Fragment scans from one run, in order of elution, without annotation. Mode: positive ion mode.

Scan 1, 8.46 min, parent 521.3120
{"moz": [83.086,149.038,153.071,156.038,167.053,190.907,224.065,227.019,227.060,233.905,287.110,308.100,351.003,363.145,391.150,503.048,508.256,521.308], "i": [10,8,5,7,7,6,19,8,6,8,7,6,5,7,6,6,8,100]}

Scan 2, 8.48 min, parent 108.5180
{"moz": [79.053,79.947,88.005,89.001,97.011,98.015,98.027,106.013], "i": [21,13,37,19,27,24,21,100]}

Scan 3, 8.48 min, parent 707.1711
{"moz": [123.045,125.023,180.977,185.015,190.905,226.040,227.037,281.057,300.069,317.938,348.737,356.076,357.071,372.104,431.076,537.513,579.987,707.171], "i": [9,11,9,10,12,14,21,10,19,16,10,16,18,14,14,12,18,100]}

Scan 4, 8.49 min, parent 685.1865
{"moz": [149.044,207.036,209.013,223.066,225.044,226.045,285.016,297.078,299.067,355.070,356.067,357.074,359.032,360.035,371.097,429.093,430.093,446.122], "i": [26,18,16,31,37,15,36,19,48,100,23,15,25,23,30,56,20,15]}

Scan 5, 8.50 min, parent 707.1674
{"moz": [223.065,225.045,226.047,268.010,284.038,299.064,299.098,301.065,357.063,371.110,372.102,373.106,374.102,429.101,430.095,579.972,622.030,707.167], "i": [6,13,7,6,6,7,11,6,10,9,6,8,6,6,6,9,7,100]}

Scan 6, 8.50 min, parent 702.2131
{"moz": [149.044,209.013,223.066,225.044,248.993,267.001,268.004,283.026,286.012,299.062,355.073,359.031,361.021,371.101,372.106,429.093,430.083,622.023], "i": [37,29,37,67,26,48,38,26,27,65,90,38,32,100,27,27,27,24]}

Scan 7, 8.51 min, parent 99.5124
{"moz": [75.034,78.982,78.996,82.064,83.998,87.004,88.003,88.041,89.004,93.004,97.010,98.006], "i": [3,5,7,3,8,3,51,4,8,4,100,15]}

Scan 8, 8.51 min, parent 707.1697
{"moz": [190.904,223.057,223.941,227.045,251.965,266.999,286.016,297.089,299.046,301.057,355.077,357.067,373.102,429.091,431.087,537.499,622.039,707.167], "i": [6,8,10,8,8,11,7,9,6,8,8,12,9,8,7,9,8,100]}

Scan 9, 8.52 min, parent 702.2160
{"moz": [167.056,207.030,209.012,223.064,225.045,265.018,283.036,285.016,286.015,297.086,299.068,355.069,360.033,371.104,372.093,373.102,429.086,445.116], "i": [31,58,45,100,79,28,40,33,48,27,78,75,37,85,37,35,28,35]}

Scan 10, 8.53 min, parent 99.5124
{"moz": [75.924,79.001,79.999,87.007,87.048,87.089,88.004,89.002,93.003,97.010,97.033,98.006], "i": [3,12,4,5,5,3,41,5,3,100,4,45]}

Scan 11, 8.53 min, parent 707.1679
{"moz": [223.066,225.066,226.039,248.988,268.004,285.018,297.102,299.063,300.066,356.068,357.071,372.100,373.101,446.114,579.980,622.039,664.062,707.168], "i": [7,11,8,8,9,8,7,10,8,7,9,6,12,7,22,8,7,100]}

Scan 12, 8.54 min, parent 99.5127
{"moz": [75.935,78.997,79.999,84.996,88.005,89.002,91.988,97.011,97.093,98.008], "i": [4,5,10,4,19,12,5,100,3,19]}

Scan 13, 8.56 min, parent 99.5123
{"moz": [78.998,79.996,82.064,88.005,88.917,89.001,92.947,93.003,94.000,97.011,98.005], "i": [16,4,4,46,3,25,3,3,6,100,29]}

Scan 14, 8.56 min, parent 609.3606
{"moz": [77.010,130.069,239.098,240.093,249.998,251.130,268.974,284.817,299.063,299.916,353.265,355.072,355.149,356.077,357.071,371.097,442.306,609.361], "i": [9,12,16,10,10,9,9,12,21,12,10,42,12,15,9,10,11,100]}

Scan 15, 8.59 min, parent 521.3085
{"moz": [115.969,121.984,155.034,159.123,167.054,184.986,190.904,196.030,213.270,227.017,269.015,284.026,299.074,381.055,381.831,415.967,477.084,521.310], "i": [10,8,11,9,15,9,9,10,10,9,10,9,12,9,13,9,10,100]}

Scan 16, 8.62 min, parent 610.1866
{"moz": [149.100,207.030,239.097,268.989,271.117,281.052,285.009,286.013,299.034,299.065,355.069,356.067,357.070,358.087,359.033,578.122,607.214,610.182], "i": [14,14,28,14,12,17,39,10,12,33,100,38,23,17,12,11,13,22]}

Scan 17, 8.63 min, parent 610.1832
{"moz": [167.056,221.083,227.094,239.096,267.995,268.991,283.028,285.012,299.066,300.067,301.062,355.072,356.075,357.062,371.103,373.083,415.028,433.048], "i": [32,10,10,38,11,19,10,21,22,15,14,100,22,24,17,20,11,11]}

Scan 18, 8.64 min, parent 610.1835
{"moz": [91.057,149.048,167.057,239.097,255.124,266.998,268.980,285.009,299.060,300.064,355.069,356.070,357.063,373.082,384.939,415.045,489.071,610.185], "i": [14,15,19,45,9,10,11,14,34,21,100,49,23,20,11,11,9,12]}

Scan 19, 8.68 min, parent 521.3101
{"moz": [97.064,111.083,123.083,149.042,155.109,164.903,171.063,179.173,186.119,190.901,191.003,223.060,225.043,227.025,333.078,462.322,478.704,521.310], "i": [7,6,8,6,7,6,8,6,7,8,12,10,11,10,7,6,6,100]}

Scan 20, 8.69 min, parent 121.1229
{"moz": [76.934,78.930,79.001,88.004,89.005,93.068,97.010,100.014,100.982,103.955,110.015,115.962,116.017,117.961], "i": [12,17,23,19,46,21,100,18,12,13,39,27,21,28]}

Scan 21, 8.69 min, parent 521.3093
{"moz": [99.076,111.116,123.039,151.073,161.136,170.055,192.976,201.016,287.120,287.277,299.063,339.816,377.769,416.042,417.168,434.071,446.792,521.310], "i": [8,9,9,10,12,8,8,8,9,8,11,8,11,17,8,8,8,100]}

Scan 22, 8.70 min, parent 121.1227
{"moz": [78.930,97.006,98.001,98.941,98.958,102.957,105.030,106.016,107.014,109.018,110.012,115.965,118.966,119.022], "i": [38,41,36,22,26,24,30,100,62,44,60,83,32,38]}

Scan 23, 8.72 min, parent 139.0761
{"moz": [79.022,93.068,97.072,107.846,111.083,111.929,116.970,123.082,126.968,139.078], "i": [10,3,19,9,9,13,15,8,7,100]}

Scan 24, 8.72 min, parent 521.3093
{"moz": [86.097,95.085,111.032,156.015,169.121,190.904,209.016,209.079,223.065,259.122,287.114,290.960,300.061,319.111,324.989,359.718,416.055,521.305], "i": [7,7,7,8,7,17,6,6,22,7,8,6,8,8,6,8,8,100]}

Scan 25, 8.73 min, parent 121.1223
{"moz": [88.007,92.017,92.949,97.019,103.955,107.074,115.964], "i": [72,63,33,37,100,48,44]}

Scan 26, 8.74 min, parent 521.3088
{"moz": [111.044,140.044,167.047,190.016,190.863,190.903,213.003,217.200,225.044,250.025,293.139,294.176,299.076,303.238,409.195,422.244,430.750,521.310], "i": [5,4,4,5,5,14,4,4,9,4,4,4,4,5,4,6,5,100]}

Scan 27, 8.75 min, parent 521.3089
{"moz": [123.087,147.066,149.048,155.021,188.866,190.901,191.898,223.062,225.041,230.004,267.002,283.031,310.672,379.280,384.752,421.234,432.747,521.306], "i": [6,7,8,9,9,12,7,20,6,12,10,7,7,8,6,10,7,100]}

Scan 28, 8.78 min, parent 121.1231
{"moz": [78.929,105.035,107.076,108.042,114.953,115.966,117.958], "i": [23,26,24,16,24,100,23]}

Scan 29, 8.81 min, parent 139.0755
{"moz": [79.024,95.069,97.069,125.962,126.964,139.078], "i": [33,5,11,12,12,100]}

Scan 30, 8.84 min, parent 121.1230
{"moz": [79.000,97.010,98.009,103.956,114.975,115.947], "i": [72,92,100,98,32,87]}

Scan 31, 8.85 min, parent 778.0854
{"moz": [153.989,190.900,225.937,244.926,297.934,299.067,317.942,327.987,429.949,541.966,561.976,579.974,605.555,607.574,693.992,694.994,736.045,778.086], "i": [4,5,5,4,9,5,4,5,5,9,6,6,5,4,100,15,14,5]}

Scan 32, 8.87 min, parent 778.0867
{"moz": [182.973,225.929,241.955,243.938,281.051,355.066,369.934,429.948,449.955,541.966,561.976,603.536,605.537,606.558,693.990,694.998,695.989,736.045], "i": [4,8,5,9,4,6,4,7,7,6,11,9,6,5,100,13,5,19]}

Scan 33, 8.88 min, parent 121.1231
{"moz": [80.940,84.079,88.999,97.009,101.010,103.955,107.012,109.020,110.022,114.976,115.964,117.958], "i": [23,27,25,100,19,51,13,23,34,26,81,25]}

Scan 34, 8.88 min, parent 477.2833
{"moz": [97.064,111.117,123.039,140.904,147.120,175.036,207.999,209.905,251.046,253.048,290.791,328.988,330.990,365.171,419.234,458.983,475.276,477.285], "i": [7,8,10,12,7,8,9,8,8,15,7,7,7,8,13,8,8,100]}

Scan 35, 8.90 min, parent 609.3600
{"moz": [99.081,111.042,149.043,191.892,221.086,239.104,268.982,272.121,285.010,287.253,299.064,300.061,355.038,355.076,373.087,392.907,593.319,609.363], "i": [5,8,5,5,6,6,10,7,13,5,16,5,6,18,9,5,7,100]}

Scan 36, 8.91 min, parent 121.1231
{"moz": [79.055,81.067,89.009,91.050,103.956,106.938,107.017], "i": [58,58,88,83,87,23,100]}

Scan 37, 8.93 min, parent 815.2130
{"moz": [149.047,208.919,209.018,221.084,239.096,240.097,281.071,283.031,285.008,299.066,300.066,301.069,355.072,356.066,359.030,360.039,415.033,730.003], "i": [27,13,13,14,45,20,17,20,27,31,29,22,100,17,15,17,21,21]}

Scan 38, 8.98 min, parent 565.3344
{"moz": [81.068,182.171,199.064,216.067,223.065,267.272,281.294,282.281,283.282,299.313,309.320,310.310,364.855,562.346,563.346,563.504,563.583,565.337], "i": [7,5,6,6,4,4,9,46,6,8,10,9,5,5,4,7,5,100]}

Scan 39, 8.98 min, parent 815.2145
{"moz": [153.023,167.065,225.041,239.102,265.020,267.002,281.052,285.014,300.063,328.955,341.015,343.022,355.070,356.083,371.099,415.035,565.514,729.985], "i": [17,24,35,38,20,41,33,20,27,18,23,15,100,44,19,23,15,29]}

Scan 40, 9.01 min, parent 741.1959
{"moz": [149.046,167.056,225.045,239.096,281.050,299.064,300.064,301.061,326.966,344.980,355.072,359.028,360.031,415.039,429.089,430.092,503.110,504.106], "i": [28,30,24,20,13,100,23,17,11,18,13,35,12,15,35,11,20,10]}

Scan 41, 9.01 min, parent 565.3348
{"moz": [85.100,123.043,157.050,246.077,281.298,282.278,283.280,299.309,309.324,310.312,311.308,327.337,328.346,377.270,401.126,503.334,562.352,565.338], "i": [9,10,9,9,21,49,23,22,32,88,16,30,13,9,10,11,10,100]}

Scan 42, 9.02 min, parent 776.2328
{"moz": [164.961,167.055,223.066,225.043,266.995,281.055,283.028,285.012,299.063,355.068,359.032,371.104,372.100,429.091,445.118,693.993,694.993,736.046], "i": [8,8,15,24,8,16,11,19,45,21,11,37,12,16,17,100,12,19]}

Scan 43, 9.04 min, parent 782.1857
{"moz": [151.009,225.935,226.918,243.943,245.936,246.924,285.012,286.011,297.929,299.063,371.115,372.103,373.091,409.947,561.956,693.987,694.982,782.188], "i": [13,26,17,23,15,13,20,14,17,19,15,16,20,15,16,100,31,45]}

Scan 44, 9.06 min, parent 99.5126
{"moz": [78.998,80.000,88.004,89.000,97.009,97.039,98.009], "i": [5,15,41,13,100,6,19]}

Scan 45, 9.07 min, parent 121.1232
{"moz": [79.054,80.929,88.005,89.001,95.028,103.954,110.014,115.962,117.957], "i": [68,27,100,64,46,38,93,55,48]}

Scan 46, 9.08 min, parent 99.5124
{"moz": [76.931,79.997,87.938,88.003,89.002,92.994,96.987,97.009,97.048,98.007], "i": [5,6,6,41,17,4,4,100,5,11]}

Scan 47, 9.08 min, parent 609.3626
{"moz": [172.072,228.172,233.198,239.090,267.006,271.153,287.016,301.976,307.150,319.145,355.069,356.073,366.733,537.256,582.384,593.337,594.357,609.364], "i": [5,5,5,5,7,12,7,7,6,6,9,5,8,5,6,8,7,100]}

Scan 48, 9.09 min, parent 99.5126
{"moz": [78.998,82.065,88.004,89.002,97.010,97.089,98.008], "i": [16,6,24,6,100,5,35]}

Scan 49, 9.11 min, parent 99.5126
{"moz": [80.975,83.995,87.942,88.004,89.002,93.002,97.010,97.047,98.008], "i": [3,4,3,30,10,5,100,4,19]}

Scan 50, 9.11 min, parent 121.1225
{"moz": [89.001,92.948,94.065,97.009,99.001,100.012,107.043,114.981,115.963,118.969], "i": [70,50,64,76,74,96,24,62,100,54]}

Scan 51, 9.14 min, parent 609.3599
{"moz": [82.071,99.082,113.096,126.969,179.071,190.906,195.100,214.089,220.038,271.151,286.017,299.063,311.311,337.267,359.024,436.513,606.590,609.362], "i": [3,3,3,3,3,4,5,3,3,3,3,4,3,3,4,3,3,100]}

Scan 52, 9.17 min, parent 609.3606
{"moz": [81.071,83.051,85.100,101.078,135.044,138.028,158.988,181.149,219.878,228.991,246.840,267.000,277.142,346.023,355.074,438.236,558.854,609.364], "i": [5,4,9,5,5,5,5,6,6,5,5,11,6,4,12,4,5,100]}

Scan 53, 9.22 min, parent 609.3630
{"moz": [87.062,113.059,123.041,140.113,174.995,190.909,192.910,217.086,243.119,263.790,315.023,355.081,522.687,532.650,561.568,576.051,607.575,609.362], "i": [5,4,6,4,4,4,4,5,4,5,4,8,6,4,5,4,4,100]}

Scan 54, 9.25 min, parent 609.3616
{"moz": [93.036,125.074,175.920,179.182,199.116,209.082,236.976,255.149,274.973,355.072,372.110,443.266,452.850,483.954,490.823,563.348,607.289,609.363], "i": [4,4,4,4,3,3,3,4,3,3,4,3,3,4,3,6,6,100]}

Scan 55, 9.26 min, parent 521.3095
{"moz": [80.049,98.065,147.066,155.031,167.055,168.061,190.903,205.011,207.040,223.065,224.066,225.043,265.025,299.069,300.070,301.061,301.875,521.307], "i": [5,6,6,5,7,5,9,6,7,14,7,11,8,13,5,10,5,100]}

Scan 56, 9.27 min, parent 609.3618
{"moz": [125.095,147.034,153.003,171.061,190.904,239.102,240.106,281.051,290.142,323.297,326.148,329.330,353.958,357.061,372.093,408.309,607.356,609.361], "i": [4,4,5,4,7,4,5,4,4,4,4,4,4,6,6,4,4,100]}

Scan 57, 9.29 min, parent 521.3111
{"moz": [90.976,139.042,167.080,190.901,207.036,209.010,223.068,225.044,233.034,239.120,243.089,267.002,281.056,299.065,300.063,415.044,461.324,521.311], "i": [4,5,4,22,5,6,16,14,6,5,9,10,5,10,6,5,5,100]}

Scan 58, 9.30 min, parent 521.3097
{"moz": [99.045,129.072,140.014,151.075,167.068,202.871,209.002,223.065,224.069,225.044,233.037,237.139,246.074,265.016,299.067,300.068,475.306,521.308], "i": [7,6,6,9,7,8,7,7,10,13,9,5,6,5,9,7,6,100]}

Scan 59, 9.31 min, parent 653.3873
{"moz": [97.061,98.068,139.111,155.062,190.902,201.085,227.130,235.138,255.115,267.124,283.136,291.127,329.759,333.210,359.282,397.154,597.282,653.383], "i": [7,6,6,7,7,5,7,6,6,12,5,6,8,6,7,7,6,100]}

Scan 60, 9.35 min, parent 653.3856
{"moz": [109.070,123.080,124.043,139.073,149.045,153.128,184.982,194.093,211.093,225.037,227.094,314.967,315.293,388.938,431.221,470.748,610.997,653.387], "i": [7,7,7,5,9,6,9,8,6,10,9,5,6,6,6,6,5,100]}

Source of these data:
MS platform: maXis
Run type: pooled QC
Project: CMI - UVA Fecal Metabolomics 10.11.2018
Keywords: CMI, GNPS, Fecal, Metabolomics
